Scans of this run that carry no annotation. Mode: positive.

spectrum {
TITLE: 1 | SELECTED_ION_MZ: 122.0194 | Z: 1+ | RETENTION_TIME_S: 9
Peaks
122.0193 100
116.9663 3
115.8372 2
104.0087 2
102.9703 3
99.0033 2
97.0078 23
84.9600 11
79.0181 4
78.9973 5
76.0952 2
72.9375 4
70.0127 2
62.9296 2
60.9869 2
51.0313 1
}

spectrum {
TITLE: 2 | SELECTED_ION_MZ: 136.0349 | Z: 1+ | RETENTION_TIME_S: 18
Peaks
136.0349 25
122.0193 100
117.9594 4
113.0190 40
99.0034 17
97.0078 10
84.9598 6
76.9331 6
}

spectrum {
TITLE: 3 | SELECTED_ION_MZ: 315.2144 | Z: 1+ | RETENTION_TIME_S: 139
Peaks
315.2144 100
284.0681 9
262.7138 8
195.0091 9
146.1715 7
110.9491 8
87.0443 11
74.0061 6
}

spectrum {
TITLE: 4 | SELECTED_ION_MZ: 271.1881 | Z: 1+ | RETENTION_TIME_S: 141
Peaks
271.1883 100
254.2484 46
100.0758 8
}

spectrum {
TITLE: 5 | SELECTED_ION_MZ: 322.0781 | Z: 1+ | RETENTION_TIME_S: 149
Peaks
300.0631 12
299.0620 100
283.0302 12
281.0508 12
266.9991 5
}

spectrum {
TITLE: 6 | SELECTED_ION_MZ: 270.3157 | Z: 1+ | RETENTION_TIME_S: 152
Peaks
270.3155 100
253.8730 6
}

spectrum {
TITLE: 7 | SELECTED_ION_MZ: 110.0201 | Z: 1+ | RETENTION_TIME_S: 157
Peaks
96.0093 10
87.0042 100
77.9990 12
}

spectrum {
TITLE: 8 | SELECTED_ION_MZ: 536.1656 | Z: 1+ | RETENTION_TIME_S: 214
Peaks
415.0388 7
359.0309 8
344.9761 16
300.0622 12
299.0619 100
283.0303 5
281.0520 14
239.0950 10
225.0435 4
223.0640 6
167.0556 44
149.0449 19
91.0575 22
73.0471 12
}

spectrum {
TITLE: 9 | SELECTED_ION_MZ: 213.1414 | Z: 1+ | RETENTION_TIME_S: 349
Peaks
213.1421 100
195.1313 29
145.0430 40
129.0480 20
}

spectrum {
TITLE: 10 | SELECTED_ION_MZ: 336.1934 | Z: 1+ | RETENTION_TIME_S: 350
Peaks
336.1931 100
255.1347 3
254.1406 3
230.1396 4
200.9524 8
189.1129 3
107.0605 7
90.9764 3
64.9778 64
}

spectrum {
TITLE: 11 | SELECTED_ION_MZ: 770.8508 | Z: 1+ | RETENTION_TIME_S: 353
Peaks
500.5646 5
447.7238 5
396.3431 5
362.9274 16
230.0827 5
226.9519 100
158.9642 55
90.9768 59
}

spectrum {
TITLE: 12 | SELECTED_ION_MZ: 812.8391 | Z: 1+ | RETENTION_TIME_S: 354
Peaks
739.2859 5
404.9138 9
336.9261 18
278.2544 5
226.9505 6
200.9524 100
158.9642 9
93.9655 5
90.9764 9
64.9779 41
}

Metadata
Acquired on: Q Exactive
Study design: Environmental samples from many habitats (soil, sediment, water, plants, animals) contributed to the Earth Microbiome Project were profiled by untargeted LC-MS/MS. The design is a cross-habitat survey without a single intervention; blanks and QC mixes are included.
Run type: blank
Method: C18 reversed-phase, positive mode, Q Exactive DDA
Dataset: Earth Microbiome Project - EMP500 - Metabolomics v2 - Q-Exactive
